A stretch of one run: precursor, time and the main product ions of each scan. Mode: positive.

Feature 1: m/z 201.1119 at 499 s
LOW ABUNDANCE, below 5%: 169.0026 157.0486. LESS ABUNDANT, 5-30%: 155.0291 147.0536 170.9646. ABUNDANT, above 30% of base peak: 129.0712 183.0809 111.0650.

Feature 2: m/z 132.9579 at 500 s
LOW ABUNDANCE, below 5%: 90.0669. LESS ABUNDANT, 5-30%: 87.0670 86.1130 105.0875 115.0853. ABUNDANT, above 30% of base peak: 88.9651 101.0438.

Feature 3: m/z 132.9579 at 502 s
LOW ABUNDANCE, below 5%: 97.0119 90.0524. LESS ABUNDANT, 5-30%: 87.0731 86.0912 105.0633 88.0189 115.0205. ABUNDANT, above 30% of base peak: 88.9401 101.0162.

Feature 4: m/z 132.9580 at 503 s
LOW ABUNDANCE, below 5%: 115.1539 97.1252 91.1037. LESS ABUNDANT, 5-30%: 87.0907 88.0625. ABUNDANT, above 30% of base peak: 89.0015 101.0526.

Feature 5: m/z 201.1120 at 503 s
LOW ABUNDANCE, below 5%: 101.1014. LESS ABUNDANT, 5-30%: 111.0941 155.0241 147.0553 171.0818 169.0339. ABUNDANT, above 30% of base peak: 183.0732 129.0700.

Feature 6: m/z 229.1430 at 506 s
LOW ABUNDANCE, below 5%: 141.1570 145.0564 197.1329. LESS ABUNDANT, 5-30%: 193.1905 199.1885 185.1221. ABUNDANT, above 30% of base peak: 211.1789 147.1166 129.1030.

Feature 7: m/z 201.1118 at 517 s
LOW ABUNDANCE, below 5%: 101.0933 156.9706 165.2058. LESS ABUNDANT, 5-30%: 155.0171 147.0767 169.1414 170.9913. ABUNDANT, above 30% of base peak: 183.0952 129.0766 111.0877.

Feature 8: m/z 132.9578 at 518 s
LOW ABUNDANCE, below 5%: 115.0178 97.0333. LESS ABUNDANT, 5-30%: 87.0591 105.0724 88.0530. ABUNDANT, above 30% of base peak: 88.9480 101.0189.

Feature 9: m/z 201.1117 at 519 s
LOW ABUNDANCE, below 5%: 169.1453 101.1101 173.1294. LESS ABUNDANT, 5-30%: 111.0952 155.0553 186.1169 147.1533 171.0672. ABUNDANT, above 30% of base peak: 183.0897 129.0664.

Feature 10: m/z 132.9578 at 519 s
LOW ABUNDANCE, below 5%: 115.1358 90.0281. LESS ABUNDANT, 5-30%: 87.0744 105.1004 88.0338. ABUNDANT, above 30% of base peak: 88.9598 101.0231.

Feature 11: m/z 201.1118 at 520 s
LOW ABUNDANCE, below 5%: 147.0796 101.0838 173.0645. LESS ABUNDANT, 5-30%: 111.0971 155.0191 186.1342 169.0566 170.9840. ABUNDANT, above 30% of base peak: 183.0726 129.0569.

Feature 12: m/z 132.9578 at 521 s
LOW ABUNDANCE, below 5%: 97.1349 118.9912. LESS ABUNDANT, 5-30%: 87.0995 86.1169 105.0671 88.0906 115.0238. ABUNDANT, above 30% of base peak: 88.9566 101.0465.

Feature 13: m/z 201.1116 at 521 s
LOW ABUNDANCE, below 5%: 101.0670 157.0256 173.0434. LESS ABUNDANT, 5-30%: 155.0403 186.0668 147.0999 169.0362 170.9362. ABUNDANT, above 30% of base peak: 183.0797 129.0476 111.0586.

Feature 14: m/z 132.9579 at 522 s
LOW ABUNDANCE, below 5%: 115.0501 90.0464. LESS ABUNDANT, 5-30%: 87.0555 105.0654 88.0882. ABUNDANT, above 30% of base peak: 88.9583 101.0427.

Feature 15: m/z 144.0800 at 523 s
LOW ABUNDANCE, below 5%: 58.0696. LESS ABUNDANT, 5-30%: 101.1347 99.1148 116.1214 115.1474 85.1124. ABUNDANT, above 30% of base peak: 112.0913 127.0445 117.1117 126.1363.

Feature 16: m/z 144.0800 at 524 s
LOW ABUNDANCE, below 5%: 115.0194 111.0598. LESS ABUNDANT, 5-30%: 117.0716 126.1619 116.1484 101.0156 102.1132 118.0285. ABUNDANT, above 30% of base peak: 127.0792 112.0539 84.0844.

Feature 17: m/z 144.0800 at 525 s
LOW ABUNDANCE, below 5%: 100.0294. LESS ABUNDANT, 5-30%: 126.0931 99.0672 102.1268 101.0484 128.0480 109.0655. ABUNDANT, above 30% of base peak: 127.0506 112.1394 117.1503.

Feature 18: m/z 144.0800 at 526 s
LOW ABUNDANCE, below 5%: 128.1525 90.0925 113.0728. LESS ABUNDANT, 5-30%: 126.1323 117.0935 99.0532 101.0682. ABUNDANT, above 30% of base peak: 127.0940.

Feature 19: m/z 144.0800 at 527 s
LOW ABUNDANCE, below 5%: 101.0799 102.0896 100.0435 109.1088. LESS ABUNDANT, 5-30%: 126.0994 116.1093 98.0610 112.0933 84.1097 133.0461 88.1227. ABUNDANT, above 30% of base peak: 127.0400 117.0888 99.0828.

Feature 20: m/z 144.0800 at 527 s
LOW ABUNDANCE, below 5%: 100.0727. LESS ABUNDANT, 5-30%: 126.0827 116.1056 88.0003 118.1450 121.1450 115.0261. ABUNDANT, above 30% of base peak: 127.1311 117.1398 99.0994.

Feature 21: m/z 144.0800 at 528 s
LOW ABUNDANCE, below 5%: 102.0077 100.1167 118.0929 101.0656. LESS ABUNDANT, 5-30%: 117.1165. ABUNDANT, above 30% of base peak: 127.0242.

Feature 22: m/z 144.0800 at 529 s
LESS ABUNDANT, 5-30%: 117.0960 84.1101 126.1130 113.0671 118.1521. ABUNDANT, above 30% of base peak: 127.0747.

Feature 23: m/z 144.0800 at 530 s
LOW ABUNDANCE, below 5%: 103.1165 118.1177. LESS ABUNDANT, 5-30%: 99.1241 101.1012 126.0857 85.0153 101.9912 111.0783. ABUNDANT, above 30% of base peak: 127.0486 112.0102.

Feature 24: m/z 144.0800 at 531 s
LOW ABUNDANCE, below 5%: 113.1033 114.0353 85.1217. LESS ABUNDANT, 5-30%: 117.1288 116.1463 126.0890 101.1127. ABUNDANT, above 30% of base peak: 127.0401 112.0842.

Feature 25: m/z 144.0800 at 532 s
LOW ABUNDANCE, below 5%: 102.0815 88.0492. LESS ABUNDANT, 5-30%: 99.0849 126.1192 117.1139 101.0470 111.1513. ABUNDANT, above 30% of base peak: 127.1413.

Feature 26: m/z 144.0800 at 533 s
LOW ABUNDANCE, below 5%: 88.0748. LESS ABUNDANT, 5-30%: 126.0005 117.0776 116.0769 115.0605 102.1250 111.0676. ABUNDANT, above 30% of base peak: 127.0089 99.0665.

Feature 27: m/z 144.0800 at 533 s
LOW ABUNDANCE, below 5%: 111.0816. LESS ABUNDANT, 5-30%: 112.1291 126.0594 84.0896 116.9979 101.1195 116.0434 102.0964. ABUNDANT, above 30% of base peak: 127.0259 99.1042.

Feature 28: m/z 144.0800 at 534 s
LOW ABUNDANCE, below 5%: 111.0787 88.0684. LESS ABUNDANT, 5-30%: 98.0491 117.0826 101.0028 126.1317 116.1146 115.1052. ABUNDANT, above 30% of base peak: 127.0314 112.1273.

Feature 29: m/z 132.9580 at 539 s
LOW ABUNDANCE, below 5%: 90.1109. LESS ABUNDANT, 5-30%: 86.1180 87.1127 105.1231 88.0333 115.1275. ABUNDANT, above 30% of base peak: 88.9827 101.0400.

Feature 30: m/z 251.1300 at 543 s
LOW ABUNDANCE, below 5%: 190.9879 209.1270. LESS ABUNDANT, 5-30%: 219.0058 233.1353 204.9791 207.0619. ABUNDANT, above 30% of base peak: 223.0315.

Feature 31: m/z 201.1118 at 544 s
LOW ABUNDANCE, below 5%: 157.0483 173.0713 170.9919 186.1260 165.0963. LESS ABUNDANT, 5-30%: 111.0861 169.0246 155.0476 147.0859. ABUNDANT, above 30% of base peak: 183.0989 129.0650.

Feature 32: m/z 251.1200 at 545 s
LOW ABUNDANCE, below 5%: 191.0652 209.0397. LESS ABUNDANT, 5-30%: 218.9918 233.1276 205.0024 207.0526. ABUNDANT, above 30% of base peak: 223.0233.

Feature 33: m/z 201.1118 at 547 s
LOW ABUNDANCE, below 5%: 173.0889 101.0557 186.1153 171.0237. LESS ABUNDANT, 5-30%: 111.0488 169.0090 147.0616 154.9914. ABUNDANT, above 30% of base peak: 183.0607 129.0102.

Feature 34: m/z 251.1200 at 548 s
LOW ABUNDANCE, below 5%: 208.9804 191.0113. LESS ABUNDANT, 5-30%: 218.9641 233.1049 205.0165 207.0796. ABUNDANT, above 30% of base peak: 222.9625.

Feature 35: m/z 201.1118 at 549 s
LOW ABUNDANCE, below 5%: 173.1179 101.1146 170.9977. LESS ABUNDANT, 5-30%: 111.0813 169.1541 147.0904 155.0894. ABUNDANT, above 30% of base peak: 183.0926 129.0779.

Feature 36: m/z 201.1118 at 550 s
LOW ABUNDANCE, below 5%: 173.0390 155.0496 101.1022 170.9180 157.0385. LESS ABUNDANT, 5-30%: 111.0948 169.0918 147.0975. ABUNDANT, above 30% of base peak: 183.0787 129.0773.

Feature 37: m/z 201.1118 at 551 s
LOW ABUNDANCE, below 5%: 171.0397 173.0893 157.0020 101.1096. LESS ABUNDANT, 5-30%: 111.0875 147.0573 169.0183 155.0542. ABUNDANT, above 30% of base peak: 183.0881 129.0734.

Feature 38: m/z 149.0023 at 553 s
LOW ABUNDANCE, below 5%: 131.0499. LESS ABUNDANT, 5-30%: 117.0333 107.0614. ABUNDANT, above 30% of base peak: 121.0564.

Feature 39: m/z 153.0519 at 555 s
LOW ABUNDANCE, below 5%: 123.1054. LESS ABUNDANT, 5-30%: 107.1025 111.1015 139.1053 93.0639 109.1006. ABUNDANT, above 30% of base peak: 121.0584 135.0916 125.0739.

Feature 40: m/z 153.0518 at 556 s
LOW ABUNDANCE, below 5%: 81.0967 123.1581. LESS ABUNDANT, 5-30%: 111.1278 109.1458 139.1095. ABUNDANT, above 30% of base peak: 121.0562 135.0744 125.0758.

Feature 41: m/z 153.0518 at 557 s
LOW ABUNDANCE, below 5%: 82.9901 123.1335. LESS ABUNDANT, 5-30%: 111.1237 107.1142 139.0905 95.0662 136.1067. ABUNDANT, above 30% of base peak: 121.0788 135.0933 125.0964.

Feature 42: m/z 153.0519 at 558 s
LOW ABUNDANCE, below 5%: 83.1084 81.1044 136.0978 123.0316. LESS ABUNDANT, 5-30%: 107.1306 111.0928 139.0264. ABUNDANT, above 30% of base peak: 121.0601 135.0689 125.0994.

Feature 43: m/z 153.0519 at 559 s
LOW ABUNDANCE, below 5%: 136.0065 123.1370. LESS ABUNDANT, 5-30%: 111.1209 139.0970 109.1357 81.1134. ABUNDANT, above 30% of base peak: 121.0828 135.1255 125.1195.

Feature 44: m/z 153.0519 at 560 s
LOW ABUNDANCE, below 5%: 83.0878 136.1579. LESS ABUNDANT, 5-30%: 111.1326 139.0722 107.1463 93.1111. ABUNDANT, above 30% of base peak: 121.1021 135.1014 125.1378.

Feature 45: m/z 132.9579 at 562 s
LOW ABUNDANCE, below 5%: 88.0158 89.9912. LESS ABUNDANT, 5-30%: 105.0695 87.0426. ABUNDANT, above 30% of base peak: 88.9832 100.9942.

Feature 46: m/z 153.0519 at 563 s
LOW ABUNDANCE, below 5%: 122.9681 83.0957. LESS ABUNDANT, 5-30%: 111.1159 107.0964 139.0707. ABUNDANT, above 30% of base peak: 121.0483 135.0850 125.0987.

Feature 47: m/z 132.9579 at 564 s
LOW ABUNDANCE, below 5%: 90.0378. LESS ABUNDANT, 5-30%: 105.1057 88.0870. ABUNDANT, above 30% of base peak: 89.0177 101.0666.

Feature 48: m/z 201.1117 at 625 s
LOW ABUNDANCE, below 5%: 101.1037 145.1880 159.1951 155.1432. LESS ABUNDANT, 5-30%: 111.0655 173.0334 169.1101 147.0746. ABUNDANT, above 30% of base peak: 183.0785 129.0642.

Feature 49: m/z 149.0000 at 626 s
LOW ABUNDANCE, below 5%: 105.0827 93.1158. LESS ABUNDANT, 5-30%: 117.0435 107.0692 131.0619. ABUNDANT, above 30% of base peak: 121.0318.

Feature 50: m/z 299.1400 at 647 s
LOW ABUNDANCE, below 5%: 272.2355 269.2177 227.2090. LESS ABUNDANT, 5-30%: 284.1944 240.2145 239.2198 254.2310 257.2155 282.2154 255.2383 226.1829 281.2485 238.2114 256.2257 253.2230 225.1823 212.1992 198.1384 211.1763. ABUNDANT, above 30% of base peak: 271.2265.

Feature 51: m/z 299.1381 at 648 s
LOW ABUNDANCE, below 5%: 211.1461 227.1805 269.1993. LESS ABUNDANT, 5-30%: 284.1884 240.1880 239.1978 257.2362 282.1964 254.2096 255.2024 226.1766 281.2088 253.2283 238.2183 256.2326 212.1639 225.1845 272.2211 198.1431. ABUNDANT, above 30% of base peak: 271.2234.

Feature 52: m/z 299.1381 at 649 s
LOW ABUNDANCE, below 5%: 269.1421. LESS ABUNDANT, 5-30%: 284.1767 240.1629 239.1553 257.1790 254.1870 255.2074 282.1777 226.1436 281.2114 225.1393 212.1151 238.1421 272.1889 256.1937 253.1709 198.0871 211.1384 227.1227. ABUNDANT, above 30% of base peak: 271.1940.

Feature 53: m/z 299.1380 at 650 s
LESS ABUNDANT, 5-30%: 284.2011 240.2039 255.2194 257.1826 239.1910 254.2141 226.1732 282.1933 281.2326 272.1929 238.1787 225.1434 212.2066 256.2334 253.1976 211.1563 198.1249 227.2024 269.2084. ABUNDANT, above 30% of base peak: 271.2250.

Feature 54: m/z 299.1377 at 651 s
LOW ABUNDANCE, below 5%: 198.1082 269.1938. LESS ABUNDANT, 5-30%: 284.1877 240.1879 239.1841 255.2139 257.2231 282.1952 254.1848 226.1429 281.2385 272.1935 225.1565 212.1569 238.1876 253.2030 256.2091 211.1456 227.1755. ABUNDANT, above 30% of base peak: 271.2270.

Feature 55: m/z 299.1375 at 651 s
LOW ABUNDANCE, below 5%: 269.1538 253.2118 285.1815. LESS ABUNDANT, 5-30%: 284.1948 240.2152 255.2155 257.2262 239.2045 254.2122 282.2083 226.1619 272.2407 281.2385 212.1838 225.1602 256.2112 227.1533 211.1696 198.1213 238.1720. ABUNDANT, above 30% of base peak: 271.2024.

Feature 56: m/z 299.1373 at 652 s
LOW ABUNDANCE, below 5%: 269.1832. LESS ABUNDANT, 5-30%: 284.2067 240.1965 257.2395 239.2105 254.2195 255.2254 282.2370 226.1633 281.2592 272.2258 256.2422 238.1937 225.1602 212.1644 227.1758 253.2611 211.1648 198.1130. ABUNDANT, above 30% of base peak: 271.2381.

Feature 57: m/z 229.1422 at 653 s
LOW ABUNDANCE, below 5%: 199.1245 173.1365 83.0447. LESS ABUNDANT, 5-30%: 193.1559 197.0530 111.1124 183.0474 187.1552 201.1636 212.0607 169.0873 214.1041 141.0924. ABUNDANT, above 30% of base peak: 211.1001 147.0417 129.1028.

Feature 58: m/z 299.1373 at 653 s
LOW ABUNDANCE, below 5%: 285.1332 269.2341 241.1263. LESS ABUNDANT, 5-30%: 284.1766 240.1569 255.1581 254.1531 239.1696 257.1850 282.1724 226.1372 272.1795 281.1111 238.1364 256.1705 225.1014 212.1082 211.1288 227.1174 198.0612 253.1884. ABUNDANT, above 30% of base peak: 271.1865.

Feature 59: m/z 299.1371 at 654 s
LOW ABUNDANCE, below 5%: 269.2078 285.1984. LESS ABUNDANT, 5-30%: 284.2212 240.1906 255.2300 239.1950 257.2293 282.2455 254.2296 226.1503 272.2379 281.2533 212.1703 238.1935 256.2271 227.1868 225.1464 211.1540 198.1349 253.2081. ABUNDANT, above 30% of base peak: 271.2584.

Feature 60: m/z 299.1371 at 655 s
LOW ABUNDANCE, below 5%: 285.1982 269.1931 283.2219. LESS ABUNDANT, 5-30%: 284.2083 240.1901 257.1942 239.1878 255.2221 282.1990 254.2014 226.1268 272.2148 281.2441 212.1777 238.1940 198.1194 256.2186 225.1790 253.2531 227.2191 211.1583. ABUNDANT, above 30% of base peak: 271.2200.

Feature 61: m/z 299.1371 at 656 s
LOW ABUNDANCE, below 5%: 211.1779 269.2123 241.1832 285.1852. LESS ABUNDANT, 5-30%: 240.2144 255.2379 239.1933 257.2169 282.2135 254.2178 272.2197 226.1628 281.2553 225.1852 256.2212 238.1931 212.1613 253.2287 227.1955 198.1193. ABUNDANT, above 30% of base peak: 271.2355 284.2127.

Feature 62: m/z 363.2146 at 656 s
LOW ABUNDANCE, below 5%: 225.1686 273.2247 171.1007 243.2278. LESS ABUNDANT, 5-30%: 297.2825 291.2507 281.2703 269.2603 121.0891 251.2146 249.2552 279.2360 241.2287 315.2908 285.2632 223.1681 299.3020 263.2358. ABUNDANT, above 30% of base peak: 327.2809 309.2932 345.2821 267.2495.

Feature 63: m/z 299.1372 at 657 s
LOW ABUNDANCE, below 5%: 269.2218 285.2177 241.2303. LESS ABUNDANT, 5-30%: 284.1904 240.1895 239.1833 255.2173 282.2074 257.1959 254.1989 272.2286 226.1454 281.2333 256.2004 238.1620 225.1437 212.1742 198.1140 253.2045 227.1577 211.1256. ABUNDANT, above 30% of base peak: 271.2418.

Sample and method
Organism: Homo sapiens
Mass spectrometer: LTQ Orbitrap Velos (Thermo Scientific)
This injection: material: maternal plasma
Study: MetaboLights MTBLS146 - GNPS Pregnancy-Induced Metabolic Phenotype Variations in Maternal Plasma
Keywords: Homo sapiens
